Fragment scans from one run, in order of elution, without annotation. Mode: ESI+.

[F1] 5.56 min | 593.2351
<pre>
(146.060,108)
(155.070,83)
(188.070,1000)
(205.097,105)
(227.091,172)
(269.081,67)
</pre>

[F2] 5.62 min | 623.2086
<pre>
(146.060,102)
(188.071,1000)
(205.097,78)
(299.092,159)
</pre>

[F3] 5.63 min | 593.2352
<pre>
(146.060,107)
(155.070,74)
(188.070,1000)
(205.097,72)
(227.091,107)
(269.081,64)
(285.076,41)
</pre>

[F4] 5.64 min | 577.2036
<pre>
(146.060,102)
(188.070,1000)
(205.097,95)
</pre>

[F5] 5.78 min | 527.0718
<pre>
(123.043,99)
(169.967,74)
(185.961,57)
(187.977,53)
(188.070,331)
(205.096,55)
(209.961,55)
(215.971,75)
(234.989,44)
(271.997,54)
(275.992,1000)
(277.002,54)
(287.993,59)
(289.001,44)
(290.008,85)
(311.993,76)
(349.023,100)
(378.024,212)
</pre>

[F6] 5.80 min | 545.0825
<pre>
(123.043,181)
(173.960,88)
(174.970,54)
(185.960,59)
(190.032,184)
(197.960,77)
(199.976,79)
(203.971,58)
(215.971,123)
(233.981,200)
(246.992,315)
(258.993,95)
(265.003,68)
(275.992,1000)
(277.001,137)
(287.994,51)
(294.003,224)
(339.013,52)
</pre>

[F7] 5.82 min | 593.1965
<pre>
(118.065,41)
(146.060,101)
(188.070,1000)
(205.097,84)
(269.081,105)
</pre>

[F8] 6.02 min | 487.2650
<pre>
(292.809,62)
(307.202,97)
(325.212,1000)
(325.252,103)
(487.265,189)
</pre>

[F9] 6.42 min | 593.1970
<pre>
(173.503,191)
(269.081,144)
(299.091,1000)
</pre>

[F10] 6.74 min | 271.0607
<pre>
(173.503,282)
(173.521,106)
(181.031,32)
(183.696,32)
(245.881,31)
(271.060,1000)
</pre>

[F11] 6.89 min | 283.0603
<pre>
(121.028,148)
(151.039,61)
(201.090,66)
(219.102,75)
(227.071,56)
(229.052,60)
(255.066,313)
(283.061,1000)
</pre>

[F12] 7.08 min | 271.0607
<pre>
(181.030,103)
(197.025,55)
(242.846,62)
(271.060,1000)
</pre>

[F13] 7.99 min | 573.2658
<pre>
(172.068,50)
(209.105,50)
(212.104,52)
(214.245,56)
(250.972,64)
(274.140,57)
(279.209,54)
(290.174,97)
(307.202,106)
(308.187,54)
(325.212,1000)
(529.273,77)
(567.818,57)
</pre>

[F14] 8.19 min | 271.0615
<pre>
(121.028,93)
(145.064,49)
(149.059,86)
(179.052,22)
(181.031,345)
(194.031,20)
(246.777,26)
(271.060,1000)
</pre>

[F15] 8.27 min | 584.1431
<pre>
(118.047,64)
(153.018,429)
(179.033,366)
(181.031,77)
(245.026,240)
(247.043,87)
(249.022,106)
(253.051,106)
(270.080,137)
(273.021,822)
(315.032,1000)
(333.043,504)
(359.058,675)
(376.084,109)
(387.054,657)
(403.178,62)
(405.064,301)
(422.090,77)
</pre>

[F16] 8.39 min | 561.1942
<pre>
(131.049,1000)
(161.059,214)
(163.075,407)
(185.057,788)
(202.060,118)
(203.052,313)
(219.063,219)
(364.113,79)
(381.132,168)
(383.147,189)
(561.196,501)
</pre>

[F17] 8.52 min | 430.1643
<pre>
(98.059,75)
(160.006,359)
(170.097,45)
(198.021,1000)
(214.052,62)
(252.069,105)
(353.754,55)
</pre>

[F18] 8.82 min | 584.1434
<pre>
(153.018,152)
(177.054,50)
(208.042,66)
(209.026,111)
(254.048,1000)
</pre>

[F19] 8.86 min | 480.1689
<pre>
(149.059,94)
(151.039,1000)
(153.018,111)
(163.039,68)
(165.018,66)
(193.049,239)
(195.028,288)
(205.049,150)
(209.080,77)
(210.084,98)
(219.029,288)
(249.040,188)
(261.040,197)
(279.050,139)
(297.061,68)
(313.071,219)
(325.071,107)
(343.081,261)
</pre>

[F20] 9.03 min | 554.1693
<pre>
(149.060,150)
(153.091,61)
(174.068,54)
(177.054,165)
(181.086,129)
(187.075,64)
(189.091,240)
(191.070,42)
(207.064,50)
(209.081,196)
(215.070,69)
(223.060,179)
(233.054,61)
(233.081,1000)
</pre>

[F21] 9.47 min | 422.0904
<pre>
(153.018,654)
(177.018,73)
(179.034,469)
(181.031,79)
(207.010,96)
(245.026,1000)
(247.044,87)
(249.022,112)
(255.010,85)
(263.038,76)
(273.022,716)
(283.005,152)
(300.009,234)
(305.047,76)
(315.032,470)
(333.044,123)
(359.058,163)
(387.054,131)
</pre>

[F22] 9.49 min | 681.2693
<pre>
(131.048,93)
(137.059,1000)
(161.059,79)
(163.075,229)
(175.074,100)
(207.065,109)
(225.091,77)
(279.103,59)
(297.112,145)
(311.129,62)
(323.129,60)
(333.111,56)
(361.145,80)
(445.162,71)
(463.158,63)
(483.179,71)
(495.180,189)
(592.207,68)
</pre>

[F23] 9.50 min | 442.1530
<pre>
(184.073,181)
(215.106,389)
(217.086,128)
(233.116,283)
(247.079,148)
(247.132,160)
(249.057,76)
(259.133,313)
(261.112,687)
(275.128,1000)
(277.053,64)
(289.089,240)
(293.138,326)
(303.123,272)
(307.101,109)
(332.131,93)
(335.096,77)
(378.136,126)
</pre>

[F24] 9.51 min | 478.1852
<pre>
(151.039,771)
(199.181,42)
(317.065,1000)
</pre>

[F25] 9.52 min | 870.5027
<pre>
(95.912,64)
(103.933,67)
(128.070,242)
(156.066,88)
(202.119,89)
(227.114,150)
(241.154,1000)
(269.150,814)
(338.171,120)
(340.196,136)
(356.181,230)
(411.235,105)
(484.291,72)
(495.258,157)
(512.284,267)
(608.335,131)
(767.479,101)
(870.504,718)
</pre>

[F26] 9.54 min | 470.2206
<pre>
(239.179,283)
(241.195,120)
(257.190,65)
(258.083,50)
(271.151,69)
(285.185,1000)
(317.156,101)
(360.200,74)
(388.196,69)
(406.204,80)
(464.931,41)
</pre>

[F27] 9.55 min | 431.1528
<pre>
(183.099,151)
(269.081,1000)
(271.042,181)
</pre>

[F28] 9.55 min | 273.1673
<pre>
(119.095,16)
(243.029,37)
(258.052,50)
(273.167,1000)
</pre>

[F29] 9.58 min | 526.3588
<pre>
(328.286,462)
(346.297,933)
(364.308,1000)
(476.357,47)
(526.361,103)
</pre>

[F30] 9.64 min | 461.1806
<pre>
(103.138,47)
(107.874,50)
(131.085,57)
(151.038,56)
(151.075,61)
(155.061,50)
(159.080,137)
(164.095,46)
(255.103,90)
(283.131,68)
(284.069,72)
(299.091,1000)
</pre>

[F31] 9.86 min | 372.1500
<pre>
(137.059,189)
(145.027,71)
(147.043,83)
(167.071,72)
(173.060,102)
(201.054,1000)
(203.070,63)
(207.065,61)
(237.090,122)
(242.210,57)
(265.087,155)
(277.085,87)
(278.060,81)
(292.074,97)
(293.080,107)
(307.097,166)
</pre>

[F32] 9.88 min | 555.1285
<pre>
(271.060,235)
(285.076,819)
(404.090,55)
(415.082,451)
(429.097,59)
(430.105,1000)
(555.129,246)
</pre>

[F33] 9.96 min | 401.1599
<pre>
(145.815,226)
(146.189,172)
(277.232,177)
(292.063,205)
(308.057,379)
(374.102,303)
(375.087,1000)
</pre>

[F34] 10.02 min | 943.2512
<pre>
(153.018,1000)
(177.018,75)
(179.034,107)
(191.034,198)
(195.029,118)
(219.029,204)
(249.040,55)
(261.040,117)
(279.051,77)
(297.061,63)
(341.104,242)
(367.082,47)
(449.126,53)
(493.117,62)
(517.116,83)
(601.138,294)
</pre>

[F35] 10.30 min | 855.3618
<pre>
(224.812,40)
(249.146,158)
(293.136,326)
(311.149,65)
(353.157,174)
(397.147,1000)
(402.022,46)
(437.216,69)
(481.209,91)
(639.437,50)
</pre>

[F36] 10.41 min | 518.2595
<pre>
(127.038,75)
(191.071,60)
(201.127,134)
(205.085,112)
(229.122,179)
(233.081,100)
(233.153,139)
(237.113,89)
(245.294,57)
(247.134,71)
(261.148,1000)
(265.107,204)
(270.083,65)
(275.164,414)
(289.143,151)
(303.159,673)
</pre>

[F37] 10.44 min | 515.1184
<pre>
(177.054,208)
(207.111,50)
(261.041,54)
(267.157,88)
(353.139,178)
(429.209,250)
(471.220,1000)
</pre>

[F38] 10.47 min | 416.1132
<pre>
(252.043,56)
(322.071,809)
(389.102,1000)
(401.090,396)
(407.361,58)
(416.113,863)
</pre>

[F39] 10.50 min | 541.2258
<pre>
(116.854,63)
(232.864,53)
(293.172,1000)
(321.076,108)
(334.712,82)
(361.105,68)
(405.097,157)
(523.099,155)
</pre>

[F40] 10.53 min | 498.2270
<pre>
(176.143,79)
(199.072,55)
(206.153,47)
(208.079,49)
(208.169,361)
(216.138,138)
(246.148,284)
(248.110,268)
(250.125,504)
(280.103,40)
(280.136,1000)
(337.158,349)
(369.185,81)
</pre>

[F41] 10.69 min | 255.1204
<pre>
(91.402,133)
(95.086,156)
(99.694,126)
(138.690,137)
(159.142,138)
(159.556,165)
(173.503,1000)
(173.520,299)
</pre>

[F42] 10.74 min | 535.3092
<pre>
(135.117,57)
(147.807,40)
(173.134,49)
(191.178,62)
(203.178,55)
(209.965,45)
(241.159,124)
(269.154,50)
(287.164,1000)
(347.651,52)
(373.198,283)
(517.169,48)
</pre>

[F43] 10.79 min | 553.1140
<pre>
(88.994,47)
(89.925,44)
(119.009,45)
(176.930,44)
(209.122,45)
(285.076,149)
(401.066,195)
(402.076,117)
(417.097,520)
(535.257,46)
(539.053,53)
(553.114,1000)
</pre>

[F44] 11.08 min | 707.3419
<pre>
(81.070,48)
(115.846,47)
(130.049,44)
(179.141,55)
(181.123,62)
(231.210,67)
(241.195,75)
(249.221,152)
(259.205,88)
(277.216,1000)
(281.191,44)
(295.226,459)
(309.189,71)
(352.230,56)
(398.237,188)
(554.355,46)
(607.863,49)
(623.979,49)
</pre>

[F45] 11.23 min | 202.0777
<pre>
(143.025,1000)
</pre>

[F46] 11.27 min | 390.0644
<pre>
(153.018,1000)
(196.043,160)
(348.056,47)
(372.056,60)
</pre>

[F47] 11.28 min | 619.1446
<pre>
(153.018,1000)
(179.034,63)
(191.034,91)
(341.103,172)
(449.125,91)
(517.116,139)
(601.137,220)
</pre>

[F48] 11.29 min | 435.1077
<pre>
(168.828,18)
(189.776,17)
(193.050,28)
(241.049,158)
(247.103,17)
(270.052,122)
(282.052,113)
(351.089,24)
(402.074,22)
(403.080,72)
(419.074,40)
(420.087,20)
(435.107,1000)
</pre>

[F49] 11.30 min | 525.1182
<pre>
(101.948,43)
(255.065,802)
(271.060,593)
(337.295,54)
(373.068,64)
(399.086,878)
(400.095,1000)
(525.118,833)
</pre>

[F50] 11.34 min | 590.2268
<pre>
(122.027,102)
(127.039,41)
(165.091,48)
(197.063,1000)
(253.125,186)
(269.084,478)
(286.111,482)
</pre>

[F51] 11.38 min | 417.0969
<pre>
(255.065,110)
(385.072,101)
(402.073,225)
(417.097,1000)
</pre>

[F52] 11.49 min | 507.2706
<pre>
(89.962,69)
(95.085,121)
(113.912,60)
(155.008,72)
(215.070,66)
(259.097,1000)
(259.128,88)
(289.054,127)
(304.302,60)
(335.258,280)
</pre>

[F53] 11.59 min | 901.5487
<pre>
(97.065,80)
(177.789,50)
(271.206,119)
(297.221,153)
(315.232,92)
(333.242,1000)
(779.531,64)
</pre>

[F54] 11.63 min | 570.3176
<pre>
(137.023,559)
(138.026,157)
(285.073,67)
(391.076,73)
(405.096,339)
(406.100,1000)
(419.071,234)
(426.344,78)
(433.091,247)
(434.095,855)
(454.100,72)
(480.115,273)
(482.095,79)
(496.110,373)
(509.082,114)
(524.105,793)
(537.076,486)
(552.100,203)
</pre>

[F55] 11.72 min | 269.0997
<pre>
(150.059,122)
(226.062,717)
(254.057,1000)
</pre>

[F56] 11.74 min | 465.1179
<pre>
(84.031,56)
(137.023,305)
(166.850,52)
(269.080,53)
(273.920,54)
(282.707,49)
(297.076,211)
(301.107,1000)
(391.082,101)
(437.125,100)
</pre>

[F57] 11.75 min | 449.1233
<pre>
(147.098,29)
(193.049,35)
(255.065,89)
(282.052,76)
(283.061,60)
(284.068,115)
(387.464,27)
(417.097,96)
(422.208,28)
(433.091,39)
(449.123,1000)
</pre>

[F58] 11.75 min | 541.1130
<pre>
(155.010,70)
(255.064,95)
(269.081,87)
(281.081,221)
(293.171,67)
(383.091,74)
(403.081,1000)
(415.080,74)
(473.257,46)
(541.113,763)
</pre>

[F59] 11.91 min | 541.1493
<pre>
(90.123,44)
(121.028,854)
(155.010,96)
(255.065,1000)
(293.172,101)
(295.096,902)
(299.258,78)
(421.132,65)
(517.135,44)
</pre>

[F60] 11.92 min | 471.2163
<pre>
(197.063,1000)
(197.084,50)
(213.021,40)
(249.054,100)
(253.125,41)
(269.085,200)
(286.112,107)
</pre>

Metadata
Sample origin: Sorghum bicolor
Acquired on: Orbitrap Fusion
Study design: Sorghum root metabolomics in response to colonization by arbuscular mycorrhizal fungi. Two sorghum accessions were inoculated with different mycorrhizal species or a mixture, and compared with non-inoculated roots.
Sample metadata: strain: accession PI29; method: HSS T3 reversed-phase LC, positive ESI, Orbitrap Fusion; material: root
Project: Sorghum Root Metabolomics
Tags: Sorghum, root, plant
